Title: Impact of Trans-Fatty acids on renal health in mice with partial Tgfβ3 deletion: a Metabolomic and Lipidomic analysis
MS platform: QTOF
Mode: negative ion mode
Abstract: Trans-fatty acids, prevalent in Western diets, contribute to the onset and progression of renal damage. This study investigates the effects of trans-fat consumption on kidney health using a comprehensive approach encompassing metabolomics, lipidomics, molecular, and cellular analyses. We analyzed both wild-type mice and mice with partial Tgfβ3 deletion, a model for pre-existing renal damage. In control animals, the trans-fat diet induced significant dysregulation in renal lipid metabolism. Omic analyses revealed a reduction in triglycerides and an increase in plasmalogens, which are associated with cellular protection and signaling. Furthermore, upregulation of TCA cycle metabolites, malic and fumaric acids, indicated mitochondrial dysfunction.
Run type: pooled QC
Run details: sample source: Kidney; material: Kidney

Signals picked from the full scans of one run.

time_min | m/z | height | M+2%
3.90 | 303.233 | 5.4e4 | 3
3.90 | 439.209 | 4.5e3 | 60
3.90 | 480.181 | 4.0e3 | -
3.91 | 279.233 | 7.7e3 | -
4.05 | 568.363 | 6.6e4 | 7
4.05 | 508.341 | 9.4e3 | 7
4.26 | 625.105 | 6.2e3 | -
4.41 | 391.209 | 8.4e3 | -
4.41 | 255.233 | 7.7e3 | -
4.41 | 417.208 | 5.3e3 | -
4.41 | 432.182 | 5.2e3 | -
4.41 | 446.162 | 4.1e3 | -
4.45 | 419.257 | 5.8e3 | -
4.56 | 524.300 | 3.1e4 | 6
4.56 | 437.267 | 4.0e3 | -
4.65 | 672.027 | 6.0e3 | -
4.66 | 464.315 | 1.5e4 | -
4.66 | 681.058 | 1.0e4 | -
4.66 | 652.104 | 5.4e3 | -
4.68 | 329.249 | 9.3e3 | -
4.73 | 651.104 | 1.0e4 | -
4.75 | 670.029 | 7.9e3 | -
4.86 | 680.058 | 1.9e4 | -
4.86 | 682.057 | 7.3e3 | -
4.88 | 451.283 | 4.1e3 | -
4.91 | 281.249 | 1.0e4 | -
4.91 | 458.197 | 4.1e3 | -
4.93 | 417.225 | 4.7e3 | -
4.98 | 492.195 | 4.5e3 | 36
4.98 | 473.274 | 4.1e3 | -
5.00 | 502.224 | 1.1e4 | 7
5.63 | 465.306 | 1.2e5 | 7
5.63 | 533.292 | 6.4e3 | 14
6.06 | 281.010 | 6.6e3 | -
6.26 | 419.240 | 5.2e3 | -
6.26 | 460.213 | 5.1e3 | -
6.28 | 283.264 | 8.1e3 | -
6.85 | 755.077 | 1.0e4 | -
6.85 | 699.123 | 5.0e3 | -
6.95 | 745.048 | 5.7e3 | -
6.98 | 727.121 | 4.7e3 | -
7.05 | 754.076 | 1.6e4 | -
7.05 | 726.123 | 5.9e3 | -
7.16 | 725.122 | 9.4e3 | -
7.16 | 746.045 | 7.2e3 | -
7.36 | 756.075 | 7.4e3 | -
7.40 | 744.047 | 9.4e3 | -
8.66 | 373.954 | 6.8e3 | -
9.25 | 820.064 | 5.3e3 | -
9.28 | 799.140 | 6.4e3 | 65
9.30 | 818.067 | 7.5e3 | -
9.41 | 178.978 | 4.8e3 | -
9.43 | 174.956 | 1.4e4 | -
9.43 | 91.912 | 1.0e4 | -
9.43 | 519.328 | 7.1e3 | -
9.43 | 485.274 | 6.5e3 | -
9.43 | 533.343 | 6.2e3 | -
9.45 | 547.323 | 6.3e4 | 6
9.45 | 566.247 | 3.6e4 | 35
9.45 | 521.324 | 3.1e4 | 6
9.45 | 99.926 | 1.4e4 | -
9.45 | 206.973 | 1.1e4 | -
9.45 | 162.983 | 9.1e3 | -
9.45 | 576.276 | 7.2e3 | 10
9.45 | 887.671 | 6.0e3 | 24
9.45 | 146.939 | 5.8e3 | -
9.45 | 134.988 | 5.6e3 | -
9.45 | 192.993 | 5.2e3 | -
9.45 | 514.276 | 4.7e3 | -
9.45 | 486.278 | 4.2e3 | -
9.46 | 556.218 | 2.7e4 | 62
9.46 | 116.929 | 8.8e3 | -
9.46 | 130.966 | 8.4e3 | -
9.46 | 102.949 | 6.1e3 | -
9.46 | 190.929 | 4.0e3 | -
9.75 | 828.095 | 1.6e4 | -
9.80 | 831.093 | 4.1e3 | -
9.85 | 830.093 | 8.4e3 | -
9.90 | 799.140 | 8.0e3 | -
9.95 | 800.140 | 5.8e3 | -
9.98 | 821.064 | 4.5e3 | -
10.10 | 820.064 | 7.9e3 | -
10.15 | 773.142 | 4.1e3 | -
10.16 | 776.499 | 4.0e4 | 17
10.18 | 904.600 | 1.5e4 | 18
10.18 | 818.066 | 9.7e3 | -
10.35 | 383.982 | 1.7e4 | -
10.38 | 819.066 | 6.4e3 | -
10.88 | 922.610 | 9.5e3 | 19
10.90 | 281.009 | 5.5e3 | -
10.90 | 794.509 | 4.6e3 | 25
11.00 | 355.029 | 7.6e3 | -
11.01 | 384.984 | 4.8e3 | -
11.11 | 1068.668 | 7.9e3 | 21
11.16 | 373.954 | 7.2e3 | -
11.31 | 125.873 | 4.8e3 | -
11.38 | 906.616 | 2.2e4 | 16
11.45 | 778.515 | 5.2e4 | 16
11.50 | 745.551 | 8.2e4 | -
11.50 | 813.537 | 7.1e3 | -
11.56 | 747.557 | 8.9e3 | -
11.61 | 338.984 | 4.3e3 | -
11.90 | 733.550 | 7.0e3 | -
12.11 | 744.562 | 8.1e3 | -
12.21 | 580.495 | 3.3e4 | 8
12.21 | 679.411 | 4.0e3 | -
12.35 | 894.083 | 7.9e3 | -
12.41 | 774.529 | 5.3e3 | 17
12.45 | 875.155 | 4.2e3 | -
12.51 | 905.112 | 6.4e3 | -
12.51 | 884.543 | 6.2e3 | -
12.51 | 951.527 | 4.9e3 | 18
12.53 | 815.554 | 4.9e4 | 11
12.53 | 687.545 | 2.1e4 | -
12.53 | 892.488 | 7.0e3 | 35
12.53 | 877.523 | 4.7e3 | -
12.55 | 737.534 | 5.8e3 | 40
12.55 | 799.532 | 5.5e3 | -
12.55 | 878.516 | 4.8e3 | 18
12.56 | 747.569 | 7.0e5 | 9
12.56 | 883.540 | 1.3e4 | -
12.58 | 902.113 | 2.0e4 | 66
12.58 | 760.492 | 8.0e3 | -
12.61 | 888.125 | 4.0e3 | -
12.71 | 736.492 | 1.8e4 | -
12.71 | 712.492 | 5.3e3 | -
12.76 | 893.085 | 6.8e3 | -
12.76 | 874.156 | 4.7e3 | -
12.81 | 873.159 | 5.9e3 | -
12.81 | 819.515 | 5.6e3 | -
12.85 | 458.003 | 5.3e3 | -
12.96 | 750.530 | 1.1e4 | 12
12.98 | 849.547 | 5.2e3 | -
13.05 | 848.544 | 1.0e4 | -
13.05 | 892.085 | 9.1e3 | -
13.06 | 771.517 | 6.6e3 | -
13.11 | 895.082 | 4.8e3 | -
13.18 | 881.518 | 2.7e4 | -
13.20 | 824.544 | 1.2e4 | -
13.23 | 786.508 | 2.2e4 | 15
13.26 | 833.518 | 1.4e4 | 15
13.30 | 800.544 | 2.0e4 | -
13.31 | 739.512 | 6.2e3 | -
13.33 | 857.519 | 5.1e4 | 13
13.40 | 874.560 | 2.2e4 | 20
13.40 | 808.549 | 1.6e4 | 16
13.40 | 750.582 | 9.3e3 | -
13.40 | 769.502 | 4.1e3 | -
13.43 | 681.427 | 1.7e4 | 10
13.43 | 773.581 | 8.9e3 | 14
13.45 | 582.512 | 1.4e5 | 6
13.45 | 572.482 | 9.1e3 | 37
13.45 | 671.398 | 8.2e3 | 37
13.45 | 599.501 | 7.2e3 | -
13.45 | 536.505 | 6.7e3 | -
13.45 | 650.498 | 5.0e3 | -
13.46 | 664.448 | 5.0e3 | 66
13.63 | 776.546 | 1.1e5 | 10
13.65 | 844.532 | 8.1e3 | -
13.71 | 830.495 | 1.6e4 | 13
13.71 | 744.497 | 4.0e3 | -
13.73 | 762.510 | 2.3e5 | 11
13.73 | 898.482 | 4.3e3 | -
13.75 | 986.534 | 7.9e3 | -
13.76 | 918.548 | 3.3e4 | -
13.78 | 850.563 | 5.6e5 | -
13.78 | 809.520 | 8.7e3 | 17
13.81 | 714.508 | 5.1e4 | 13
13.81 | 149.009 | 1.4e4 | -
13.86 | 1044.932 | 1.6e4 | -
13.86 | 980.937 | 5.1e3 | -
13.88 | 165.041 | 1.1e4 | -
13.88 | 883.430 | 4.1e3 | -
13.90 | 738.510 | 4.5e5 | 9
13.91 | 804.567 | 3.6e4 | -
13.91 | 806.495 | 2.5e4 | 13
13.91 | 835.567 | 9.4e3 | -
13.91 | 874.483 | 7.0e3 | -
13.93 | 884.435 | 4.2e3 | 26
13.96 | 802.563 | 3.6e5 | -
13.96 | 834.565 | 1.9e4 | -
14.01 | 826.563 | 4.5e5 | -
14.01 | 871.550 | 9.9e3 | -
14.01 | 859.535 | 8.4e3 | 20
14.03 | 894.547 | 2.4e4 | -
14.03 | 745.502 | 7.1e3 | -
14.05 | 962.534 | 6.0e3 | -
14.06 | 870.547 | 1.9e4 | -
14.10 | 822.564 | 6.7e3 | -
14.11 | 883.534 | 3.1e4 | 18
14.11 | 772.519 | 6.4e3 | -
14.13 | 938.534 | 4.7e3 | -
14.16 | 770.513 | 4.2e4 | -
14.21 | 979.130 | 5.9e3 | -
14.21 | 962.138 | 4.1e3 | -
14.23 | 966.101 | 5.3e3 | -
14.25 | 810.561 | 6.7e3 | -
14.26 | 978.130 | 1.0e4 | -
14.28 | 788.525 | 1.9e5 | 12
14.28 | 976.132 | 1.5e4 | -
14.28 | 856.510 | 1.3e4 | -
14.28 | 924.495 | 4.1e3 | -
14.28 | 867.539 | 4.1e3 | -
14.31 | 860.579 | 9.2e3 | 17
14.33 | 876.576 | 3.0e4 | -
14.33 | 690.507 | 6.9e3 | -
14.36 | 775.597 | 2.0e4 | 14
14.40 | 740.524 | 9.0e4 | 11
14.43 | 224.029 | 1.3e4 | -
14.45 | 914.534 | 6.5e3 | -
14.48 | 778.563 | 5.6e5 | 9
14.48 | 832.511 | 3.1e4 | -
14.48 | 846.548 | 3.0e4 | 12
14.48 | 239.060 | 1.7e4 | -
14.48 | 718.538 | 9.2e3 | 14
14.48 | 834.517 | 4.4e3 | -
14.49 | 900.498 | 8.3e3 | 18
14.49 | 835.540 | 6.4e3 | -
14.51 | 764.526 | 5.5e5 | 10
14.53 | 843.540 | 9.2e3 | -
14.53 | 909.446 | 4.9e3 | -
14.55 | 833.514 | 1.5e4 | -
14.55 | 240.061 | 4.2e3 | -
14.58 | 910.451 | 5.3e3 | -
14.61 | 768.540 | 5.1e3 | -
14.66 | 828.577 | 1.3e5 | 12
14.68 | 721.502 | 9.9e3 | -
14.70 | 791.540 | 5.1e3 | -
14.73 | 746.514 | 1.7e5 | -
14.73 | 782.497 | 1.9e4 | -
14.73 | 896.562 | 8.2e3 | 20
14.75 | 814.500 | 1.1e4 | -
14.78 | 852.577 | 1.4e5 | -
14.78 | 752.523 | 1.2e4 | 17
14.78 | 920.562 | 8.8e3 | -
14.78 | 783.500 | 8.4e3 | -
14.80 | 762.565 | 1.3e4 | -
14.85 | 223.028 | 6.1e4 | -
14.86 | 840.580 | 4.5e3 | -
14.88 | 858.490 | 4.7e3 | 24
14.90 | 722.515 | 2.4e5 | 9
14.90 | 810.564 | 1.4e4 | -
14.91 | 790.509 | 1.7e4 | -
14.91 | 698.513 | 1.4e4 | -
14.93 | 225.026 | 8.0e3 | -
14.95 | 716.523 | 2.7e4 | -
15.00 | 836.584 | 4.4e5 | 12
15.00 | 776.558 | 6.3e3 | -
15.00 | 784.509 | 4.3e3 | -
15.01 | 904.568 | 2.5e4 | -
15.03 | 977.132 | 1.2e4 | -
15.05 | 869.555 | 6.2e3 | -
15.06 | 804.578 | 3.2e5 | 10
15.06 | 872.563 | 1.9e4 | 17
15.06 | 972.554 | 6.0e3 | -
15.06 | 940.549 | 4.6e3 | -
15.08 | 909.549 | 3.8e4 | 17
15.16 | 861.553 | 2.2e4 | 16
15.18 | 801.612 | 4.8e3 | -
15.25 | 885.552 | 3.8e5 | 12
15.25 | 772.530 | 1.9e5 | 11
15.26 | 812.581 | 4.1e4 | -
15.26 | 840.516 | 1.5e4 | 16
15.26 | 953.536 | 1.4e4 | -
15.26 | 908.504 | 4.6e3 | -
15.28 | 610.542 | 4.9e3 | -
15.35 | 808.513 | 2.1e4 | -
15.35 | 788.581 | 1.9e4 | -
15.35 | 775.540 | 4.6e3 | -
15.38 | 860.580 | 1.3e4 | -
15.41 | 748.529 | 1.3e5 | -
15.45 | 816.515 | 1.1e4 | 15
15.46 | 790.540 | 1.5e5 | 12
15.46 | 750.536 | 1.5e4 | -
15.48 | 858.526 | 1.3e4 | -
15.48 | 725.531 | 6.5e3 | -
15.48 | 930.581 | 4.5e3 | 26
15.50 | 862.596 | 5.4e4 | 15
15.53 | 742.540 | 9.1e4 | 11
15.53 | 878.592 | 4.7e4 | -
15.53 | 760.520 | 5.6e3 | -
15.53 | 946.577 | 4.1e3 | -
15.59 | 912.467 | 9.3e3 | 28
15.61 | 902.513 | 1.5e4 | -
15.61 | 896.496 | 5.3e3 | 38
15.63 | 766.542 | 1.1e6 | 11
15.63 | 834.528 | 7.4e4 | -
15.64 | 911.461 | 8.7e3 | -
15.68 | 836.533 | 8.7e3 | -
15.68 | 903.516 | 6.9e3 | -
15.76 | 313.078 | 4.6e3 | -
15.78 | 764.581 | 2.7e4 | -
15.79 | 91.022 | 1.3e4 | -
15.81 | 808.605 | 8.3e3 | -
15.81 | 814.591 | 5.0e3 | -
15.83 | 830.593 | 1.4e5 | -
15.83 | 898.578 | 1.0e4 | -
15.84 | 854.593 | 1.8e5 | -
15.84 | 922.578 | 1.2e4 | -
15.88 | 832.596 | 1.7e4 | -
15.89 | 923.581 | 6.4e3 | -
15.89 | 899.580 | 4.9e3 | -
15.98 | 887.565 | 4.7e4 | 14
15.98 | 700.529 | 3.6e4 | -
16.09 | 816.656 | 6.7e3 | 17
16.09 | 862.658 | 6.4e3 | 21
16.09 | 702.539 | 5.6e3 | -
16.13 | 838.597 | 5.1e4 | -
16.13 | 906.581 | 5.4e3 | -
16.14 | 860.590 | 1.1e4 | -
16.16 | 810.530 | 1.5e5 | -
16.16 | 787.532 | 6.9e3 | -
16.18 | 832.510 | 1.3e4 | -
16.21 | 812.537 | 1.7e4 | -
16.21 | 1005.052 | 4.7e3 | -
16.23 | 786.529 | 1.4e4 | -
16.26 | 911.559 | 5.8e3 | -
16.28 | 900.497 | 4.8e3 | -
16.39 | 803.628 | 2.1e4 | 15
16.39 | 886.606 | 9.7e3 | -
16.43 | 774.546 | 1.8e5 | 11
16.43 | 858.592 | 5.6e3 | -
16.43 | 910.519 | 5.4e3 | -
16.43 | 863.583 | 4.4e3 | -
16.44 | 792.557 | 2.9e4 | 16
16.44 | 806.591 | 2.6e4 | -
16.44 | 842.531 | 1.6e4 | -
16.44 | 1175.775 | 4.3e3 | 34
16.46 | 790.597 | 5.8e4 | -
16.49 | 807.594 | 1.2e4 | -
16.49 | 780.557 | 6.7e3 | 19
16.59 | 856.605 | 2.3e4 | -
16.59 | 726.544 | 2.1e4 | -
16.61 | 750.546 | 1.9e5 | 10
16.61 | 818.531 | 1.8e4 | 18
16.61 | 886.528 | 6.0e3 | -
16.64 | 744.554 | 2.0e4 | 15
16.74 | 878.603 | 6.8e4 | 38
16.74 | 946.588 | 4.2e3 | 61
16.78 | 753.558 | 5.1e3 | -
16.81 | 779.489 | 4.1e3 | -
16.83 | 798.413 | 4.2e3 | 48
16.89 | 794.569 | 1.4e4 | 17
16.93 | 638.573 | 7.0e3 | 13
16.96 | 865.615 | 9.1e3 | -
17.04 | 1051.151 | 1.0e4 | -
17.04 | 1042.120 | 5.2e3 | -
17.04 | 901.596 | 4.1e3 | -
17.06 | 832.608 | 7.6e4 | 14
17.06 | 864.612 | 1.9e4 | -
17.13 | 1040.124 | 4.8e3 | -
17.14 | 829.645 | 4.3e4 | 15
17.14 | 1050.150 | 1.1e4 | -
17.14 | 900.593 | 7.6e3 | -
17.16 | 897.631 | 4.8e3 | -
17.16 | 309.963 | 4.2e3 | -
17.21 | 862.605 | 1.1e4 | -
17.23 | 1016.725 | 1.5e4 | 22
17.26 | 828.655 | 6.4e3 | -
17.26 | 863.608 | 6.3e3 | -
17.28 | 774.414 | 4.8e3 | 39
17.31 | 755.489 | 4.0e3 | -
17.36 | 776.559 | 2.1e4 | -
17.46 | 1126.168 | 6.7e3 | -
17.46 | 849.669 | 5.1e3 | -
17.48 | 923.647 | 5.2e3 | -
17.49 | 855.660 | 4.1e4 | -
17.49 | 904.617 | 5.6e3 | -
17.53 | 837.551 | 4.0e3 | -
17.54 | 856.663 | 2.0e4 | -
17.54 | 763.505 | 4.9e3 | 20
17.56 | 664.589 | 3.6e4 | 11
17.56 | 654.560 | 4.5e3 | 45
17.59 | 728.559 | 9.0e3 | -
17.63 | 875.685 | 4.4e3 | -
17.66 | 892.618 | 3.1e4 | 18
17.73 | 858.622 | 5.4e3 | -
17.78 | 779.576 | 4.2e3 | -
17.79 | 800.428 | 5.0e3 | 44
17.79 | 781.503 | 4.5e3 | 21
17.83 | 690.604 | 3.6e4 | 13
17.83 | 1094.929 | 1.2e4 | -
17.83 | 810.455 | 5.7e3 | -
17.84 | 680.575 | 5.0e3 | -
17.86 | 824.429 | 7.0e3 | -
17.86 | 834.458 | 6.6e3 | 17
17.86 | 779.501 | 5.3e3 | -
17.88 | 805.504 | 5.1e3 | 19
17.89 | 854.672 | 6.6e3 | -
17.98 | 888.623 | 2.4e4 | 20
18.03 | 843.660 | 8.4e3 | 20
18.03 | 789.545 | 6.4e3 | -
18.03 | 874.697 | 4.0e3 | -
18.06 | 1018.739 | 5.0e3 | 28
18.14 | 1125.170 | 6.7e3 | -
18.18 | 831.661 | 1.1e5 | 12
18.18 | 967.633 | 4.8e3 | 25
18.18 | 1127.168 | 4.1e3 | -
18.23 | 788.544 | 1.3e4 | -
18.23 | 899.646 | 1.3e4 | 17
